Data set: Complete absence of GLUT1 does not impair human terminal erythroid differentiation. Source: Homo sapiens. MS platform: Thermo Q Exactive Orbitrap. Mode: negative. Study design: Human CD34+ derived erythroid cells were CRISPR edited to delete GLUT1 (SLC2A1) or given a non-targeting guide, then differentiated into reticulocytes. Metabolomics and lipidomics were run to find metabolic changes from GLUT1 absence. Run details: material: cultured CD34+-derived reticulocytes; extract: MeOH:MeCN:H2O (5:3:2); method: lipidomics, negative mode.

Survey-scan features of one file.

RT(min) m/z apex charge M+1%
2.86 508.3561 5.3e4 1 48
2.86 999.5345 4.8e4 1 57
2.86 499.2659 4.6e4 - -
2.86 975.5375 3.9e4 - -
2.86 627.4639 3.4e4 - -
2.86 687.4117 3.3e4 - -
2.86 527.3954 3.2e4 - -
2.86 463.3796 2.9e4 - -
2.86 288.0307 2.2e4 - -
2.86 295.2643 1.4e5 1 23
2.86 857.5222 3.5e4 - -
2.86 1123.5671 3.1e4 1 94
2.86 787.4962 2.6e4 - -
2.86 288.9957 2.0e4 - -
2.87 1010.5851 1.5e5 - -
2.87 1107.5723 9.7e4 1 82
2.87 534.3559 3.4e4 - -
2.87 220.1463 2.6e4 - -
2.88 1015.6175 1.6e5 1 58
2.88 216.8799 1.5e5 - -
2.88 146.8623 9.4e4 - -
2.88 218.8759 7.5e4 - -
2.88 163.8393 6.0e4 - -
2.88 671.4174 3.1e4 - -
2.88 317.9766 2.7e4 - -
2.88 219.9772 2.5e4 - -
2.88 295.2279 2.1e4 - -
2.88 285.2072 2.0e4 - -
2.88 271.9406 2.0e4 - -
2.88 1019.5204 1.7e5 1 80
2.88 144.8652 1.2e5 - -
2.88 943.5693 1.1e5 1 75
2.88 156.9800 1.1e5 - -
2.88 895.5146 8.5e4 1 75
2.88 393.2781 4.9e4 - -
2.88 168.1020 4.3e4 - -
2.88 170.8323 4.1e4 - -
2.88 473.2829 3.2e4 - -
2.88 171.0191 2.5e4 - -
2.89 872.5664 1.5e5 1 41
2.89 470.2610 1.2e5 1 28
2.89 863.5850 1.1e5 1 30
2.89 814.5241 9.4e4 1 67
2.89 786.4935 6.9e4 - -
2.89 898.5823 4.8e4 - -
2.89 772.5130 4.7e4 - -
2.89 870.5506 4.4e4 - -
2.89 220.8726 3.4e4 - -
2.89 691.3981 3.2e4 - -
2.89 189.8607 3.1e4 - -
2.89 168.8353 2.7e4 - -
2.90 447.2705 1.7e5 - -
2.90 341.2232 1.6e5 - -
2.90 171.8843 1.6e5 - -
2.90 200.1322 1.5e5 - -
2.90 192.8556 1.3e5 - -
2.90 463.3455 1.2e5 - -
2.90 757.6565 1.2e5 - -
2.90 173.0810 1.0e5 - -
2.90 383.1892 1.0e5 - -
2.90 441.2528 9.9e4 - -
2.90 900.5975 6.8e4 1 59
2.90 165.8363 6.1e4 - -
2.90 269.1508 5.6e4 - -
2.90 944.6236 4.5e4 - -
2.90 249.8920 4.3e4 - -
2.90 148.0757 4.0e4 - -
2.90 1031.6205 3.8e4 - -
2.90 152.0706 3.6e4 - -
2.90 813.5123 3.4e4 - -
2.90 194.9051 3.4e4 - -
2.90 1001.5522 3.4e4 - -
2.90 197.1289 3.4e4 - -
2.90 551.4681 3.1e4 - -
2.90 438.1767 2.9e4 - -
2.90 225.1856 2.8e4 - -
2.90 239.1398 2.7e4 - -
2.90 211.1698 2.6e4 - -
2.90 187.1332 2.5e4 - -
2.90 179.0705 2.2e4 - -
2.90 234.1577 2.0e4 - -
2.92 389.2793 1.4e5 - -
2.92 425.2762 1.1e5 - -
2.92 1011.5882 1.1e5 - -
2.92 877.5471 7.7e4 - -
2.92 1025.5517 7.7e4 - -
2.92 927.5340 6.0e4 - -
2.92 951.5837 4.9e4 - -
2.92 173.0445 4.8e4 - -
2.92 788.5443 4.5e4 - -
2.92 197.9058 4.4e4 - -
2.92 339.2001 4.2e4 - -
2.92 258.9004 4.1e4 - -
2.92 391.2860 3.4e4 - -
2.92 983.5649 3.2e4 - -
2.92 373.0450 3.1e4 - -
2.92 942.6084 3.0e4 - -
2.92 227.1074 2.8e4 - -
2.92 213.1128 2.4e4 - -
2.92 194.8526 2.3e4 - -
2.93 916.5926 1.4e5 1 54
2.93 529.3901 9.8e4 - -
2.93 850.5250 8.7e4 1 38
2.93 816.5389 8.2e4 1 52
2.93 467.2865 7.7e4 - -
2.93 818.5550 7.5e4 1 66
2.93 391.3059 5.1e4 - -
2.93 463.2652 4.9e4 2 58
2.93 1100.8475 4.2e4 - -
2.93 949.5221 4.0e4 - -
2.93 512.2724 4.0e4 - -
2.93 730.5028 4.0e4 - -
2.93 212.1287 4.0e4 - -
2.93 453.1686 3.7e4 - -
2.93 330.2918 3.4e4 - -
2.93 240.0585 3.4e4 - -
2.93 875.1464 2.8e4 - -
2.93 899.5845 2.7e4 - -
2.93 329.1610 2.6e4 - -
2.93 211.1446 2.1e4 - -
2.93 231.1348 2.0e4 - -
2.94 852.5401 8.6e4 - -
2.94 812.5082 7.1e4 - -
2.94 977.5536 4.8e4 - -
2.94 786.5292 4.2e4 - -
2.94 583.3814 2.9e4 - -
2.94 168.0655 2.3e4 - -
2.94 925.5213 1.0e5 - -
2.94 860.5651 7.7e4 1 69
2.94 462.2571 4.8e4 - -
2.94 844.5331 4.2e4 - -
2.94 479.3739 4.0e4 - -
2.94 714.4719 2.9e4 - -
2.94 871.5541 2.7e4 - -
2.94 239.2014 2.2e4 - -
2.94 225.1491 2.0e4 - -
2.95 1033.6634 8.2e4 1 64
2.95 677.4341 5.5e4 - -
2.95 383.3531 4.9e4 - -
2.95 1149.6901 3.8e4 - -
2.95 395.3527 2.3e4 - -
2.95 770.5352 2.3e4 - -
2.95 792.4928 2.3e4 - -
2.95 519.2965 2.1e4 - -
2.95 231.0868 1.8e4 - -
2.96 913.5849 1.2e5 1 90
2.96 879.5710 9.0e4 - -
2.96 310.2752 6.3e4 - -
2.96 958.6023 5.0e4 1 60
2.96 749.5458 4.4e4 - -
2.96 186.1128 1.9e4 - -
2.96 245.1028 1.7e4 - -
2.96 221.1291 1.7e4 - -
2.97 495.4420 3.8e4 - -
2.97 298.2470 1.8e4 - -
2.97 746.1687 1.0e5 1 69
2.97 664.4564 9.0e4 1 36
2.97 880.5728 8.4e4 - -
2.97 323.2954 3.8e4 - -
2.97 314.0781 3.3e4 - -
2.97 709.4324 2.9e4 - -
2.97 255.2467 2.2e4 - -
2.97 811.5326 1.9e4 - -
2.97 236.1049 1.6e4 - -
2.99 465.4313 1.2e5 1 29
2.99 557.4217 5.4e4 - -
2.99 951.5375 4.4e4 - -
2.99 812.5440 4.2e4 - -
2.99 607.4216 4.1e4 - -
2.99 166.0394 4.0e4 - -
2.99 842.5553 3.6e4 - -
2.99 555.4066 3.5e4 - -
2.99 906.4998 3.3e4 - -
2.99 774.5280 3.1e4 - -
2.99 824.5450 2.4e4 - -
2.99 776.4906 2.3e4 - -
2.99 299.0440 2.3e4 - -
2.99 241.0561 2.0e4 - -
3.00 335.2957 9.5e4 - -
3.00 800.5447 7.7e4 1 59
3.00 865.5037 5.0e4 - -
3.00 826.5609 2.5e4 - -
3.00 543.4061 2.5e4 - -
3.00 841.5034 1.7e5 - -
3.00 854.5550 1.0e5 1 48
3.00 835.5448 5.8e4 1 64
3.00 933.5719 5.6e4 - -
3.00 775.5622 5.0e4 - -
3.00 795.9334 4.4e4 2 80
3.00 904.6262 3.5e4 - -
3.00 165.1023 1.8e4 - -
3.00 877.5574 1.8e4 - -
3.00 245.9029 1.8e4 - -
3.00 157.0495 1.6e4 - -
3.01 935.5883 5.2e4 - -
3.01 992.6811 5.1e4 1 55
3.01 853.5451 4.9e4 - -
3.01 728.4880 4.4e4 - -
3.01 1141.6847 3.5e4 1 74
3.01 998.5820 2.7e4 - -
3.01 767.4862 2.2e4 - -
3.02 569.4232 2.7e4 - -
3.02 255.2220 2.2e4 - -
3.02 730.5036 1.7e5 1 46
3.02 816.5764 1.3e5 1 56
3.02 1089.5622 1.1e5 1 75
3.02 902.6131 9.7e4 1 53
3.02 844.5704 5.9e4 - -
3.02 1013.6116 4.2e4 1 67
3.02 774.4941 3.8e4 - -
3.02 965.5553 2.8e4 - -
3.02 833.5313 2.7e4 - -
3.02 802.5014 2.3e4 - -
3.03 752.4881 8.5e4 1 47
3.03 462.3673 1.8e4 - -
3.04 375.2937 4.6e4 - -
3.04 818.5891 4.2e4 - -
3.04 927.5337 3.7e4 - -
3.04 771.5057 3.6e4 - -
3.04 815.5648 2.5e4 - -
3.04 160.9783 2.0e4 - -
3.04 141.0909 1.8e4 - -
3.04 329.2882 1.6e5 - -
3.04 361.3113 6.2e4 - -
3.04 391.3168 4.5e4 - -
3.04 226.9941 4.1e4 - -
3.04 1151.7073 3.8e4 - -
3.04 485.3638 3.2e4 - -
3.04 791.4874 2.8e4 - -
3.04 299.0266 1.7e4 - -
3.05 835.5888 1.3e5 1 29
3.05 846.5866 1.2e5 1 50
3.05 1050.6168 9.3e4 1 63
3.05 711.4571 4.0e4 - -
3.06 985.6061 7.8e4 1 61
3.06 743.4858 6.4e4 - -
3.06 638.4185 4.9e4 - -
3.06 396.3479 4.9e4 - -
3.06 757.5224 3.4e4 - -
3.06 881.5191 3.3e4 - -
3.07 650.4771 1.2e5 - -
3.07 211.9461 2.2e4 - -
3.08 881.5753 5.8e4 - -
3.08 976.5800 4.7e4 1 86
3.09 719.5350 1.6e5 1 41
3.09 714.5084 9.9e4 1 46
3.09 840.5764 9.6e4 - -
3.09 736.4922 5.9e4 - -
3.09 180.1022 3.0e4 - -
3.09 231.1346 2.4e4 - -
3.09 210.1130 2.3e4 - -
3.09 315.1451 2.0e4 - -
3.09 437.2083 1.9e4 - -
3.10 820.1877 1.6e5 1 70
3.10 937.5819 1.5e5 1 44
3.10 224.0270 1.4e5 - -
3.10 961.6051 1.2e5 1 61
3.10 580.3392 1.0e5 - -
3.10 777.5762 1.0e5 1 42
3.10 225.0247 9.7e4 - -
3.10 882.5866 9.1e4 1 63
3.10 240.0581 7.2e4 - -
3.10 241.0562 6.6e4 - -
3.10 842.5912 6.1e4 - -
3.10 863.5764 4.6e4 1 62
3.10 215.0093 3.6e4 - -
3.10 732.5176 3.5e4 - -
3.10 804.5178 3.4e4 - -
3.10 314.0783 2.7e4 - -
3.10 183.0039 2.7e4 - -
3.10 257.1030 2.4e4 - -
3.10 288.1818 2.1e4 - -
3.10 353.3424 2.1e4 - -
3.11 778.5030 1.5e5 1 48
3.11 740.5226 1.0e5 1 47
3.11 395.2437 9.5e4 - -
3.11 882.5277 5.6e4 - -
3.11 866.5921 5.3e4 1 33
3.11 789.5279 5.2e4 - -
3.11 757.5497 4.5e4 - -
3.11 908.6030 3.7e4 - -
3.11 844.6064 3.6e4 - -
3.11 317.9765 2.6e4 - -
3.11 215.1648 1.9e4 - -
3.11 125.0707 1.8e4 - -
3.12 461.3638 1.4e5 1 26
3.12 758.4987 6.9e4 - -
3.12 537.4887 4.6e4 - -
3.12 1010.5851 2.8e4 - -
3.12 143.9902 2.4e4 - -
3.13 862.6118 1.3e5 1 37
3.13 1125.6880 9.1e4 1 89
3.13 775.5624 5.4e4 - -
3.13 153.8675 3.2e4 - -
3.13 910.6161 2.7e4 - -
3.13 449.2542 2.6e4 - -
3.13 257.1758 2.0e4 - -
3.14 830.4964 1.6e5 - -
3.14 745.5033 1.5e5 1 45
3.14 924.4538 3.5e4 - -
3.14 915.4766 3.0e4 - -
3.14 227.9894 2.2e4 - -
3.14 298.2469 2.0e4 - -
3.14 287.1137 1.8e4 - -
3.15 507.4782 1.5e5 1 34
3.15 893.4924 7.2e4 1 49
3.15 1198.7051 6.3e4 1 59
3.15 925.4555 4.6e4 1 71
3.16 709.5064 1.6e5 1 43
3.16 815.5543 1.5e5 1 43
3.16 732.4614 1.4e5 1 55
3.16 886.6163 1.0e5 1 42
3.16 783.5377 8.3e4 1 38
3.16 758.5340 4.2e4 - -
3.16 818.5295 3.7e4 - -
3.16 752.4874 3.5e4 - -
3.16 633.4732 3.3e4 - -
3.16 521.4936 2.7e4 - -
3.16 745.1399 2.6e4 - -
3.16 892.6059 1.9e4 - -
3.16 211.1698 1.6e4 - -
3.16 784.5122 1.5e5 1 42
3.16 704.4506 3.1e4 - -
3.16 450.2966 2.7e4 - -
3.16 475.3825 2.0e4 - -
3.16 229.1080 1.8e4 - -
3.17 806.5342 6.3e4 1 39
3.17 605.3768 5.0e4 - -
3.17 869.6098 4.2e4 - -
3.17 818.4919 3.4e4 - -
3.17 155.8645 2.2e4 - -
3.18 782.5341 1.7e5 - -
3.18 788.5237 7.7e4 - -
3.18 708.4615 3.9e4 - -
3.18 923.5718 2.6e4 - -
3.18 719.4659 2.4e4 - -
3.19 745.5511 1.1e5 1 56
3.19 389.3425 7.8e4 - -
3.19 844.5445 5.7e4 - -
3.19 351.3269 4.1e4 - -
3.19 936.5300 2.9e4 - -
3.19 237.9501 2.1e4 - -
3.20 897.2067 6.5e4 - -
3.20 449.2544 6.1e4 - -
3.20 919.5083 4.8e4 - -
3.20 909.5503 4.6e4 1 87
3.20 808.5508 4.3e4 - -
3.20 271.9405 3.0e4 - -
3.21 1367.7490 1.7e5 1 85
3.21 856.5119 1.6e5 1 55
3.21 1286.7570 1.5e5 1 78
3.21 1243.7418 9.5e4 1 68
3.21 240.0582 9.4e4 - -
3.21 241.0561 8.6e4 - -
3.21 695.4655 8.5e4 1 54
3.21 810.9544 5.4e4 - -
3.21 314.0780 5.2e4 - -
3.21 615.3601 4.0e4 - -
3.21 537.3830 3.4e4 - -
3.21 742.5393 3.3e4 - -
3.21 635.5624 2.7e4 - -
3.21 159.1016 2.5e4 - -
3.22 849.5654 1.4e5 - -
3.22 750.5404 1.3e5 - -
3.22 367.3580 1.1e5 - -
3.22 447.3265 9.0e4 - -
3.22 135.8935 5.4e4 - -
3.22 931.5922 5.1e4 1 65
3.22 721.4800 5.0e4 - -
3.22 511.3589 4.9e4 - -
3.22 870.5497 4.3e4 - -
3.22 425.1849 3.2e4 - -
3.22 299.0264 2.8e4 - -
3.22 197.1176 2.7e4 - -
3.22 769.5588 2.5e4 - -
3.22 145.0858 2.3e4 - -
3.23 848.4859 1.7e5 1 59
3.23 785.5813 1.6e5 1 57
3.23 911.5653 1.6e5 - -
3.23 892.5186 1.6e5 1 52
3.23 868.4873 1.5e5 1 54
3.23 908.4989 1.4e5 1 58
3.23 136.8903 1.3e5 - -
3.23 914.5144 1.2e5 1 46
3.23 202.6342 8.5e4 - -
3.23 371.0658 6.2e4 - -
3.23 900.4445 5.9e4 - -
3.23 1009.4737 4.5e4 - -
3.23 904.4252 4.3e4 - -
3.23 415.2337 3.4e4 - -
3.23 870.6214 3.4e4 - -
3.23 207.1385 3.0e4 - -
3.23 191.1070 2.9e4 - -
3.23 271.1914 2.7e4 - -
3.23 467.2863 2.5e4 - -
3.23 912.5740 1.7e5 - -
3.23 929.5772 7.4e4 - -
3.23 917.4868 6.8e4 - -
3.23 697.4820 5.2e4 - -
3.23 684.4612 4.7e4 - -
